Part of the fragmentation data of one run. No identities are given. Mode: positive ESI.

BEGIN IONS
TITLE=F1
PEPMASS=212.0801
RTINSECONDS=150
113.0377 57
133.0320 80
133.0798 55
139.0541 93
148.0602 59
155.0429 76
161.0652 374
165.1525 97
181.0348 59
183.0771 139
183.1163 40
184.0766 76
193.0544 67
212.0808 999
END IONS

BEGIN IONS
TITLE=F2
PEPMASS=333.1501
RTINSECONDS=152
104.0548 99
150.0625 62
209.0847 71
213.0514 76
233.0781 104
275.1178 62
277.1549 69
288.1934 76
302.6977 66
304.0516 76
325.0936 95
331.1397 76
331.2234 80
333.1518 999
END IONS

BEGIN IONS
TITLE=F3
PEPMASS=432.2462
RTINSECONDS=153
87.0454 21
89.0598 392
131.0706 25
133.0855 340
134.0880 24
177.1118 150
178.1147 21
221.1377 51
265.1660 37
283.1736 30
327.2031 33
371.2248 34
415.2531 999
416.2581 128
END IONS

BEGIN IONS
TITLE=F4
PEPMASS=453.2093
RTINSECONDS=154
146.0732 15
151.0987 18
168.0807 14
199.1016 15
281.0911 19
400.8386 16
408.1984 18
412.4156 18
418.2647 20
419.8788 15
422.4152 21
425.1595 15
426.0520 16
453.2090 999
END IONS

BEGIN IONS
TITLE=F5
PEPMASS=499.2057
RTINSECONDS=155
163.0288 52
207.0527 145
227.0719 43
233.0714 74
251.0818 77
277.0941 79
347.1402 48
365.1442 59
409.1738 95
453.1991 999
454.2029 231
479.2334 66
497.2532 171
499.1997 72
END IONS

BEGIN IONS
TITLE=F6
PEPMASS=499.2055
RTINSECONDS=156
107.0874 42
189.0413 60
207.0513 86
233.0651 82
251.0788 152
277.0958 171
319.1843 47
321.1285 80
409.1759 63
453.2018 999
454.2083 133
480.2378 45
497.2505 134
499.2011 52
END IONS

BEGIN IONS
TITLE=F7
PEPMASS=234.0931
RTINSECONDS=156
116.0148 71
126.0426 126
133.1037 60
138.0304 60
139.0495 117
148.0556 57
159.0486 60
161.0661 322
163.0292 106
174.0640 80
184.0769 67
205.0912 94
212.1269 66
234.0944 999
END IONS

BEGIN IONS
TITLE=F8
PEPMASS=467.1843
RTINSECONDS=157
120.0778 42
126.0865 39
213.1220 46
214.0399 43
221.0725 64
235.1019 46
238.7773 60
260.0815 38
407.1460 40
407.1953 90
416.8112 46
423.1804 39
465.1937 999
467.1889 790
END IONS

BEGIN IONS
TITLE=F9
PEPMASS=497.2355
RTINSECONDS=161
89.0601 12
115.0568 12
198.8019 15
225.0635 13
249.1219 13
255.0352 11
315.1658 12
320.0013 15
355.2187 12
381.1754 14
425.0442 12
455.6580 12
495.2391 26
497.2352 999
END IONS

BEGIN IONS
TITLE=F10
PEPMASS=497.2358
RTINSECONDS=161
170.0558 13
274.0280 11
274.1729 10
277.0988 12
303.1109 11
416.1177 16
420.1813 14
421.3149 14
437.2352 73
438.2364 18
454.2289 15
495.1475 18
495.2411 512
497.2360 999
END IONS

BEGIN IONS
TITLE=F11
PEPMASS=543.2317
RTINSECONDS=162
145.0162 59
189.0424 131
207.0561 106
216.1131 59
233.0660 93
251.0766 76
277.1026 68
303.1086 63
365.1594 70
409.1695 59
453.2102 113
497.2249 999
498.2301 250
541.2811 105
END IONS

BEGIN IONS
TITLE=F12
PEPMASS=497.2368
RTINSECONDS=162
437.2365 124
438.2386 33
495.2412 999
497.2395 193
END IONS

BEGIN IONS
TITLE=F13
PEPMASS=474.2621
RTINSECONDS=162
87.0437 32
89.0597 368
103.0394 23
131.0705 17
133.0855 371
177.1120 189
221.1381 56
265.1628 32
309.1899 21
327.2011 17
371.2246 22
415.2537 26
459.2800 999
460.2836 129
END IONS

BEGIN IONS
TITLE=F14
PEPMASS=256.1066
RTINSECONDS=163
128.9268 83
139.0599 78
147.0380 134
161.0660 117
167.1086 78
174.0721 87
183.0803 90
197.1153 80
205.0932 226
207.0531 100
227.1005 85
234.0899 107
249.0408 107
256.1054 999
END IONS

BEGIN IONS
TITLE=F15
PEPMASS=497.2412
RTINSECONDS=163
437.2368 84
438.2380 20
495.2415 999
497.2408 116
END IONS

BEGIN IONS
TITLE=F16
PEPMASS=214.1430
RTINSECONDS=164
82.8666 107
83.0841 447
101.0534 68
110.0906 61
126.0644 83
126.0902 999
132.8886 56
133.1025 66
143.9973 66
168.1337 141
179.1088 66
195.8741 70
196.1312 330
214.1465 892
END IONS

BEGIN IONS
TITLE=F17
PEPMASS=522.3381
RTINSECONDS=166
87.0438 37
89.0597 480
133.0854 482
134.0886 35
177.1116 226
221.1374 71
265.1649 37
415.2513 26
459.2771 27
503.3056 999
504.3094 211
505.3123 53
520.3323 911
522.3387 49
END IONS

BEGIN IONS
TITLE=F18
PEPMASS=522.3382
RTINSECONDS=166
87.0443 42
89.0598 547
133.0856 547
134.0893 29
177.1115 230
221.1375 78
265.1642 44
309.1890 29
459.2787 32
503.3060 999
504.3093 221
505.3110 51
520.3326 941
522.3375 52
END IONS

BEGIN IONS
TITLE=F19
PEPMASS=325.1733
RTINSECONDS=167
83.0870 83
91.0555 53
124.0766 91
126.0956 90
127.0893 43
133.1089 33
136.0749 408
164.0707 999
165.0632 37
182.0136 33
182.0816 955
183.0849 126
290.0356 31
290.1016 32
END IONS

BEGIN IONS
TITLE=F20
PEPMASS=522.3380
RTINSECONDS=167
87.0441 40
89.0596 503
133.0855 514
134.0899 34
177.1117 223
221.1377 70
265.1638 40
309.1902 27
459.2795 32
503.3060 999
504.3097 220
505.3108 50
520.3327 926
522.3387 56
END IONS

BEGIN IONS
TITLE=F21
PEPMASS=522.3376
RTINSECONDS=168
87.0439 43
89.0597 464
133.0856 499
134.0885 32
177.1117 219
221.1378 79
265.1640 38
309.1913 24
459.2800 26
503.3067 999
504.3095 230
505.3120 54
520.3326 914
522.3394 49
END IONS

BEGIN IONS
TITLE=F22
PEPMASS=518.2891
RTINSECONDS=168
87.0442 43
89.0597 453
103.0381 42
131.0702 20
133.0857 441
134.0891 29
175.0960 21
177.1115 200
221.1376 60
265.1635 36
309.1893 24
415.2547 27
503.3063 999
504.3092 139
END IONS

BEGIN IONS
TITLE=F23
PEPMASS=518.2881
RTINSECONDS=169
87.0441 38
89.0598 401
103.0386 43
131.0702 33
133.0853 505
134.0890 34
175.0973 25
177.1119 210
221.1383 63
265.1646 40
309.1906 31
459.2795 35
503.3060 999
504.3088 193
END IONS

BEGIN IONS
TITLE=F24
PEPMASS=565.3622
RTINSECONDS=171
87.0440 37
89.0595 449
133.0857 462
134.0884 29
177.1113 192
178.1153 23
221.1385 62
265.1651 39
309.1905 25
353.2178 23
547.3321 999
548.3356 288
549.3386 60
565.3618 462
END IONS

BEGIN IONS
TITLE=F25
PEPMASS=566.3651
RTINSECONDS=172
87.0441 26
89.0597 321
133.0856 354
134.0892 26
177.1118 157
221.1376 57
265.1640 31
309.1909 28
503.3053 21
547.3325 711
548.3350 174
549.3383 41
564.3593 999
566.3650 65
END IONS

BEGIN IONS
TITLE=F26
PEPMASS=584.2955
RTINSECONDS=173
89.0589 25
214.1132 30
332.1185 23
351.2146 31
481.2585 38
518.4921 23
525.2889 749
526.2925 151
527.2918 51
564.3318 36
584.2966 999
END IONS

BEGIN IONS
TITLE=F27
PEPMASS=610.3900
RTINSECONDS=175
87.0439 33
89.0598 302
131.0696 18
133.0858 325
134.0892 28
175.0960 16
177.1115 118
221.1380 31
265.1639 18
591.3592 444
592.3626 120
593.3640 25
608.3853 999
610.3922 61
END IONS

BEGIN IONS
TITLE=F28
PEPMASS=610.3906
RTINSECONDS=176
87.0440 28
89.0598 247
133.0855 272
134.0888 19
175.0959 15
177.1118 104
221.1369 34
265.1625 22
309.1894 16
591.3583 466
592.3615 133
593.3642 33
608.3853 999
610.3911 72
END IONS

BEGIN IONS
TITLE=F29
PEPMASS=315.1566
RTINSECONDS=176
89.0597 98
133.0856 75
163.0283 43
166.0903 33
177.1117 42
196.0834 44
207.0537 71
218.0992 42
227.1031 33
233.0693 64
251.0788 82
277.0955 77
293.1436 146
315.1560 999
END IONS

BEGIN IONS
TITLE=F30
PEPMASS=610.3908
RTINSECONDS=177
87.0441 23
89.0596 230
133.0856 257
134.0890 16
175.0967 13
177.1116 106
221.1372 32
265.1640 22
309.1885 18
591.3582 486
592.3620 136
593.3656 29
608.3851 999
610.3900 73
END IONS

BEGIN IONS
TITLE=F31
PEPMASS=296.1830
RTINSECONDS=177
80.0549 239
89.0599 999
102.0681 187
111.0708 45
124.0810 119
133.0854 807
134.0937 83
146.0937 86
155.0983 161
175.0929 36
177.1121 262
178.1191 40
221.1337 94
283.1717 40
END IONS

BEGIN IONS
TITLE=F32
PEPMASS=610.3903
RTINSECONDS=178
87.0440 22
89.0596 214
131.0694 13
133.0854 229
134.0890 16
177.1114 98
221.1369 29
265.1641 16
309.1903 15
591.3586 447
592.3614 123
593.3625 26
608.3850 999
610.3900 67
END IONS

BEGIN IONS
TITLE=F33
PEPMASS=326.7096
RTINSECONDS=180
89.0594 987
102.0676 167
133.0853 999
136.0755 344
146.0938 108
155.0981 230
164.0708 584
165.0759 163
177.1119 624
182.0807 705
183.0839 122
199.1260 99
221.1381 231
318.1940 172
END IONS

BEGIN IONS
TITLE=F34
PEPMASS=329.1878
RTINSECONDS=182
89.0599 999
124.0779 97
133.0854 600
134.0886 278
144.0776 261
166.0927 157
177.1120 357
178.1167 107
188.1001 132
221.1376 79
222.1395 88
265.1680 97
267.1648 86
283.1711 71
END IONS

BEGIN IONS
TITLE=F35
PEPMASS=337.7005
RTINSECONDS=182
89.0597 999
133.0856 466
144.0779 166
164.0712 145
166.0886 298
177.1085 196
188.1043 186
207.0519 166
210.1174 173
251.0810 343
277.0899 183
293.1452 165
321.1238 196
329.1870 305
END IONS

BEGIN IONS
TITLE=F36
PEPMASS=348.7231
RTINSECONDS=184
80.0541 81
89.0596 999
90.0636 66
102.0683 155
124.0798 151
133.0855 856
134.0890 76
146.0935 83
155.0987 232
177.1120 595
199.1257 174
221.1379 218
243.1512 77
340.2094 163
END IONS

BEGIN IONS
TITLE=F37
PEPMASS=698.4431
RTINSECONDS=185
87.0443 35
89.0597 253
131.0697 18
133.0853 258
134.0892 12
175.0966 16
177.1120 96
221.1392 29
265.1649 13
679.4119 252
680.4138 82
681.4142 18
696.4382 999
698.4442 82
END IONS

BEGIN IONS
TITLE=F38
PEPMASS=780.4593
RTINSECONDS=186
87.0454 54
89.0601 158
99.0440 165
129.0602 97
131.0723 131
133.0868 338
177.1160 188
245.1908 66
277.0612 59
287.1505 68
434.2351 54
564.1112 56
763.4470 158
780.4658 999
END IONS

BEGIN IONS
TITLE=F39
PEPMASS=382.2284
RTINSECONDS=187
89.0597 999
133.0855 722
134.0898 80
144.0767 326
166.0903 469
177.1127 268
188.1028 471
210.1161 216
221.1373 128
232.1301 248
254.1433 136
362.7227 124
373.2135 330
373.7178 208
END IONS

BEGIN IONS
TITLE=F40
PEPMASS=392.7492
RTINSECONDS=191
80.0550 72
89.0595 999
102.0683 104
124.0803 88
133.0853 959
146.0932 59
155.0997 255
177.1112 589
199.1259 204
221.1381 300
243.1503 90
265.1614 75
384.2371 220
384.7364 54
END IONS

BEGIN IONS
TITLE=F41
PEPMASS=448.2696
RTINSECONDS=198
89.0593 898
124.0811 134
133.0856 999
144.0742 202
166.0888 238
177.1112 401
188.1019 149
199.1240 148
210.1134 143
232.1343 141
428.2600 137
437.7746 124
439.2545 569
439.7542 250
END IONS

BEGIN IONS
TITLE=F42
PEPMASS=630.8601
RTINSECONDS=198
89.0601 999
133.0856 784
155.0700 222
177.1118 408
239.1523 251
283.1765 237
437.2280 262
611.3625 313
611.8655 300
612.3585 242
619.8675 479
620.3757 424
622.3506 939
622.8467 680
END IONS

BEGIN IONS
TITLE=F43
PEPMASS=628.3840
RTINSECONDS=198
89.0600 758
133.0840 828
177.1141 687
261.1338 324
393.2123 492
437.2386 373
481.2631 391
525.2877 321
611.3508 522
619.8754 907
620.3682 871
622.3528 999
622.8510 571
628.3918 498
END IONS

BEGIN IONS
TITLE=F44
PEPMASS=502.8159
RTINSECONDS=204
87.0453 105
89.0591 999
133.0849 889
155.0989 105
166.0896 154
177.1122 569
199.1238 110
210.1176 118
221.1367 232
222.1396 88
243.1514 166
265.1637 134
309.1919 80
501.2590 86
END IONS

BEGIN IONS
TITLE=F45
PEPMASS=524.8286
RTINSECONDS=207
87.0452 113
89.0598 747
124.0816 82
133.0858 999
175.0947 119
177.1129 477
188.1068 92
199.1249 85
210.1143 92
219.1228 75
221.1389 323
243.1465 72
516.3127 140
523.2697 75
END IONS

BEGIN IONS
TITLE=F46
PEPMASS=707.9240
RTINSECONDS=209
87.0480 164
89.0607 999
95.0516 148
133.0857 794
155.0740 197
177.1122 364
199.0972 145
221.1335 279
283.1758 167
349.1733 142
371.2274 197
699.4062 443
699.9066 192
707.9193 386
END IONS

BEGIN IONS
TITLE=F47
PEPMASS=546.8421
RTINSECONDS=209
80.0555 120
87.0425 148
89.0600 654
102.0699 179
124.0810 223
133.0854 999
168.1069 103
177.1120 714
188.1023 106
199.1254 140
221.1418 464
243.1544 135
545.2897 103
546.8411 154
END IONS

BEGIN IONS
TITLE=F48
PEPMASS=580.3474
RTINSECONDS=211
87.0417 137
89.0593 532
133.0846 999
177.1094 377
193.0505 140
568.8550 588
569.3580 156
569.8672 188
571.3356 439
571.8294 153
577.3740 285
577.8732 205
578.3749 143
580.3501 255
END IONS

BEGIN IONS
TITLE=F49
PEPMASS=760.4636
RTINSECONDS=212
89.0600 999
133.0852 958
177.1120 378
305.1630 279
327.2072 227
437.2373 233
438.2317 194
743.9420 244
751.9500 848
752.4465 791
752.9522 484
754.4313 364
754.9415 487
760.4628 687
END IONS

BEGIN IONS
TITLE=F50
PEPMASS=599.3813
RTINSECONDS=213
89.0603 683
124.0838 104
133.0858 905
177.1108 480
221.1381 168
243.1517 112
254.1413 92
582.8532 137
590.8666 733
591.3674 498
591.8741 282
593.3414 298
594.3503 92
599.3818 999
END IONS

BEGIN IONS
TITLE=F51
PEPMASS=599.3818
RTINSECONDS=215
89.0602 999
133.0850 804
144.0787 150
177.1115 500
188.0995 156
221.1377 268
243.1467 152
254.1426 139
261.1323 139
582.3089 145
590.8687 425
591.3664 226
591.8815 286
599.3868 601
END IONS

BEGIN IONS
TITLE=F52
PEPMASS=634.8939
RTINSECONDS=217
80.0554 109
87.0424 137
89.0592 815
124.0792 96
133.0853 999
146.0934 123
166.0878 115
175.0985 113
177.1119 525
221.1392 464
265.1650 120
276.1524 153
626.8812 105
634.8964 264
END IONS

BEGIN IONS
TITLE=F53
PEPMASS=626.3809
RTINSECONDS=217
89.0596 225
133.0849 151
175.0933 87
177.1126 151
199.1275 105
221.1402 136
232.1288 76
265.1630 103
289.9367 72
559.0216 69
623.0305 999
623.8711 106
624.0331 293
624.3688 64
END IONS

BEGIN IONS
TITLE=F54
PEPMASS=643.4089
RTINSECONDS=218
87.0423 276
89.0608 863
103.0373 154
133.0857 999
144.0797 138
166.0930 244
177.1127 226
265.1613 141
291.1723 175
634.8961 872
635.3962 247
637.3795 242
641.8849 149
643.4160 587
END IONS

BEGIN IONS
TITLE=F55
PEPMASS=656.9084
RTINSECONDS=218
87.0424 130
89.0585 520
90.0622 135
133.0863 999
134.0907 159
177.1117 415
221.1402 313
232.1299 85
243.1503 90
265.1681 176
295.6885 120
653.8640 91
655.3575 122
656.9076 357
END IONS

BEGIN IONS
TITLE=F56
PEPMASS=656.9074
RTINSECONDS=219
87.0471 142
89.0598 535
102.0677 115
117.0898 115
124.0774 183
133.0854 999
155.1007 280
177.1098 323
221.1426 213
265.1673 106
276.1594 108
317.7071 111
339.7134 111
656.9117 285
END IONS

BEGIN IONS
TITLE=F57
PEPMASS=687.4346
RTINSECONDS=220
89.0598 471
133.0852 804
155.0985 118
177.1104 187
221.1402 209
276.1552 102
397.2423 112
610.8010 118
678.9196 471
679.4151 338
679.9182 215
681.3947 209
685.3538 160
687.4353 999
END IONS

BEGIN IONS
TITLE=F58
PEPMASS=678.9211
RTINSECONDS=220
89.0602 324
125.0821 91
131.0681 100
133.0853 999
146.0342 95
177.1133 387
219.1201 117
243.1526 171
283.1785 233
309.1899 106
671.3749 95
675.8911 106
677.3712 350
678.9248 264
END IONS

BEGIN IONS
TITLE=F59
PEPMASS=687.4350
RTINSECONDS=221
87.0479 245
89.0597 918
124.0822 209
133.0869 890
177.1101 326
199.0943 164
295.6907 164
678.9179 335
678.9615 238
679.4159 245
679.9322 178
681.4011 288
681.8900 224
687.4326 999
END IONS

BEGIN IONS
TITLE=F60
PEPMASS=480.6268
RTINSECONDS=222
89.0595 999
124.0808 260
133.0858 759
166.0912 393
177.1129 479
188.1043 317
199.1203 150
210.1175 144
221.1378 283
232.1353 249
254.1427 173
276.1546 186
298.1918 148
477.2601 163
END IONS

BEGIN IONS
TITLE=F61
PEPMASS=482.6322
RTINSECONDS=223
80.0554 208
89.0597 990
102.0665 166
124.0801 125
133.0853 999
144.0778 173
146.0951 131
155.0950 125
166.0887 206
177.1121 748
199.1226 202
210.1220 172
221.1366 377
243.1549 196
END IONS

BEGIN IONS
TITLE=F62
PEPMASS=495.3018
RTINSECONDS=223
89.0584 747
124.0793 122
133.0851 999
166.0899 300
177.1107 297
199.1276 178
221.1393 169
235.7976 132
243.1501 126
254.1497 114
396.3260 365
414.3351 596
415.3342 166
484.2913 129
END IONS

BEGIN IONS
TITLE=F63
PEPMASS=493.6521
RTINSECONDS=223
89.0604 974
133.0841 999
166.0899 300
177.1112 341
178.1139 126
199.1277 133
213.7934 169
221.1429 357
243.1493 141
287.1566 118
396.3253 332
414.3369 972
415.3400 277
474.3544 118
END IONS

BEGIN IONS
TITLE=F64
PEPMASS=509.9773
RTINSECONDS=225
80.0548 295
89.0600 768
102.0673 184
133.0856 999
155.1011 390
166.0899 348
177.1121 548
210.1184 251
215.1287 890
221.1379 348
232.1263 202
243.1494 200
276.1590 186
309.1842 182
END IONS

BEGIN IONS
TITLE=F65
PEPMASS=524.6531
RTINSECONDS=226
89.0592 999
124.0827 208
133.0857 819
144.0792 170
146.0982 111
155.1028 133
166.0895 204
177.1137 511
188.1051 209
199.1177 189
221.1360 208
254.1435 245
518.9714 121
521.2967 165
END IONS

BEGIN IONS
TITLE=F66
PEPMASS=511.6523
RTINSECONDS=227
80.0541 114
89.0601 476
133.0853 755
166.0918 155
177.1123 607
215.1272 999
221.1365 299
256.1681 111
259.1559 135
270.8404 121
303.1835 232
479.2865 299
497.3015 240
498.9747 119
END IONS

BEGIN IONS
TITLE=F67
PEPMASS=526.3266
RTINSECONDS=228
89.0597 925
117.0903 232
124.0827 191
131.0699 198
133.0856 815
144.0749 276
146.0940 157
177.1130 999
199.1261 274
215.1254 479
243.1470 309
254.1479 170
265.1688 152
465.2694 235
END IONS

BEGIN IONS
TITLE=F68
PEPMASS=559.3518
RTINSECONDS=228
89.0583 69
133.0844 65
177.1111 56
197.1196 58
215.1271 999
216.1315 101
241.1459 44
259.1536 97
303.1818 75
391.2299 37
523.3120 210
524.3136 50
541.3218 216
559.3537 122
END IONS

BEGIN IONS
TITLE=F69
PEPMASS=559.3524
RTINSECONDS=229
89.0600 209
133.0855 220
177.1119 110
215.1274 999
216.1290 105
230.1514 39
259.1493 123
303.1814 129
347.2036 67
523.3118 163
524.3163 57
541.3210 158
542.3275 67
559.3497 129
END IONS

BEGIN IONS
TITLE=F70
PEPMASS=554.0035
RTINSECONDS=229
89.0594 999
102.0672 155
111.0719 132
124.0817 156
133.0853 827
134.0885 212
146.0931 261
166.0903 151
177.1123 459
188.1031 150
215.1278 837
221.1390 384
243.1497 131
254.1438 135
END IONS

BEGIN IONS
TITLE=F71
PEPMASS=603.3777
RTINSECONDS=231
89.0593 116
133.0854 50
197.1177 84
215.1274 999
216.1316 111
241.1450 28
259.1544 141
303.1815 125
347.2057 70
567.3383 148
568.3417 52
585.3486 118
586.3550 59
603.3768 210
END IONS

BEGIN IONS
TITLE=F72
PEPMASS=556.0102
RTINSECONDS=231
89.0601 860
103.0372 186
131.0698 270
133.0837 838
144.0771 169
164.1068 197
177.1131 510
199.1246 158
215.1274 999
232.1239 161
243.1586 227
259.1519 161
541.3045 177
553.2429 199
END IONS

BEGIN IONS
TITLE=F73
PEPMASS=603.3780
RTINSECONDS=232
89.0584 76
133.0859 37
189.1118 38
215.1266 999
216.1295 106
259.1534 177
303.1798 127
347.2112 80
391.2354 33
567.3368 117
568.3362 32
585.3463 200
586.3439 71
603.3775 262
END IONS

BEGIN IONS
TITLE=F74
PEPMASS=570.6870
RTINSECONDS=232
89.0602 818
102.0664 262
124.0788 199
133.0873 999
177.1122 896
199.1265 161
210.1181 181
215.1278 432
216.1384 196
221.1338 357
242.1608 153
265.1648 155
563.3420 196
563.5656 181
END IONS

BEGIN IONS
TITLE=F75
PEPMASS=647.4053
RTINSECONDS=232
89.0594 132
133.0873 74
177.1085 57
215.1271 999
216.1283 103
241.1477 34
259.1551 186
285.1728 40
303.1780 122
347.2104 56
611.3657 85
612.3697 53
629.3743 124
647.4062 286
END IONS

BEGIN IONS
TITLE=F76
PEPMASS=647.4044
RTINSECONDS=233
89.0595 105
125.0944 50
133.0855 149
197.1182 57
215.1272 999
216.1304 148
259.1547 136
303.1812 175
347.2080 63
391.2338 44
611.3668 74
629.3718 82
630.3712 46
647.4024 244
END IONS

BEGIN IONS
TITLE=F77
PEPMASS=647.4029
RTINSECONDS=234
89.0590 92
125.0961 35
133.0867 84
189.1119 34
197.1155 50
215.1275 999
216.1290 102
241.1420 42
259.1533 167
303.1802 95
611.3721 83
629.3671 90
630.3775 34
647.4062 215
END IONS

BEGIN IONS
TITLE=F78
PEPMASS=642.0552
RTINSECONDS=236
87.0432 174
89.0577 534
102.0671 152
124.0814 184
133.0854 999
155.0981 206
177.1130 395
199.1266 275
215.1261 468
243.1516 227
331.1965 230
342.1460 155
636.7314 235
642.0529 275
END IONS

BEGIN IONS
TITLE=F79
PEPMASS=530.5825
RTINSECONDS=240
87.0463 231
89.0621 999
124.0777 211
133.0885 537
134.0876 194
168.1070 211
177.1111 285
180.1250 158
213.7921 168
229.1441 365
236.9498 148
243.1513 355
362.0875 184
511.3006 158
END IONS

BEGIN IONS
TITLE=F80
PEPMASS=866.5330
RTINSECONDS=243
89.0583 208
133.0857 156
133.1045 101
149.0947 103
215.1286 999
216.1335 189
221.1193 94
241.1365 77
303.1801 199
343.2043 73
659.1946 79
695.0717 81
849.0373 69
866.5374 965
END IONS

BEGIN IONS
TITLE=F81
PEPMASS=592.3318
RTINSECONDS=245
80.0557 293
89.0619 338
133.0839 152
155.1006 163
177.1106 210
199.1333 477
299.1382 999
344.1562 160
348.2007 149
464.2147 152
466.2291 985
467.2325 208
589.2916 176
592.3348 831
END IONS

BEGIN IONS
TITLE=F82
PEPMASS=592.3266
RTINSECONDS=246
89.0572 233
124.0788 168
133.0868 359
199.1329 176
299.1386 536
334.1821 120
343.1265 143
465.2207 151
466.2322 999
467.2409 232
589.2935 190
589.3876 104
590.3103 232
592.3290 430
END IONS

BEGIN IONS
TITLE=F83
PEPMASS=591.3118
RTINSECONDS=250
177.1100 63
213.0761 59
279.1453 82
297.1179 101
299.1378 431
300.1412 106
334.1963 91
346.1910 117
464.2152 96
466.2360 999
467.2299 167
470.2695 91
589.2974 93
591.3168 755
END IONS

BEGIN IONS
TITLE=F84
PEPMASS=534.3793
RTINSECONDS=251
89.0611 150
103.0345 129
133.0877 252
134.0908 129
162.1364 112
173.1301 102
215.1303 147
221.1372 126
289.0345 121
300.2444 123
474.3569 214
475.3622 195
490.0346 102
534.3856 999
END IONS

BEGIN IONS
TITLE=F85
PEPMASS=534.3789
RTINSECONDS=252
124.0801 207
130.0794 124
150.1293 118
185.1409 173
203.1375 135
234.1262 159
299.2345 169
308.1544 135
370.2062 176
371.9602 169
474.3512 242
495.7758 149
530.8611 131
534.3738 999
END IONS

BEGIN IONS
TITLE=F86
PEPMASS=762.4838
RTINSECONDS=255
79.0577 94
87.0492 128
89.0603 200
199.1336 999
210.1063 105
313.2092 125
327.0932 100
331.6938 128
397.0392 111
477.2430 103
547.2776 103
759.4387 111
760.4935 200
762.4858 602
END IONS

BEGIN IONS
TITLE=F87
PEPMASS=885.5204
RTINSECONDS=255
147.1156 109
262.7303 125
288.0799 162
299.1733 119
343.1721 144
510.2687 106
540.9133 109
561.2987 153
635.3411 122
636.5861 119
654.5693 150
760.4359 225
883.4853 306
885.5115 999
END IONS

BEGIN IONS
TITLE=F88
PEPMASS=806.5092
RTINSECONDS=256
159.1107 133
172.0288 127
177.0984 171
199.1316 999
333.2268 120
412.1743 116
470.2362 120
571.1742 116
610.2301 144
630.3105 120
659.5641 116
746.6248 133
769.0019 127
806.5044 455
END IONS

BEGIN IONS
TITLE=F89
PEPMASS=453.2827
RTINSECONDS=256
112.8703 97
139.1127 83
177.1790 97
211.1551 102
273.0637 110
351.2461 183
378.2173 83
383.1614 100
397.3286 118
401.3163 129
415.3164 86
417.1691 105
451.7080 92
453.2845 999
END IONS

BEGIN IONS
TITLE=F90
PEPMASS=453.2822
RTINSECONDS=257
97.0675 60
156.1372 62
170.9893 66
182.0978 69
189.1651 64
255.1022 67
259.1468 108
295.1560 64
375.2430 79
408.3478 79
418.1890 71
437.2624 64
451.2664 149
453.2849 999
END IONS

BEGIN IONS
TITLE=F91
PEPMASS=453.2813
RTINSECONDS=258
127.1138 126
133.0918 96
149.0972 79
190.1218 84
195.0041 79
211.1353 86
246.9485 99
273.1581 96
295.2472 91
302.1808 79
334.9675 86
397.3134 84
448.0164 94
453.2781 999
END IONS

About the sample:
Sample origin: Homo sapiens
Acquired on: maXis impact HD
Sample: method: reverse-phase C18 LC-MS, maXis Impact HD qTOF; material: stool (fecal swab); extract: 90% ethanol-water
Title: American Gut Phase 1 - Metabolomics
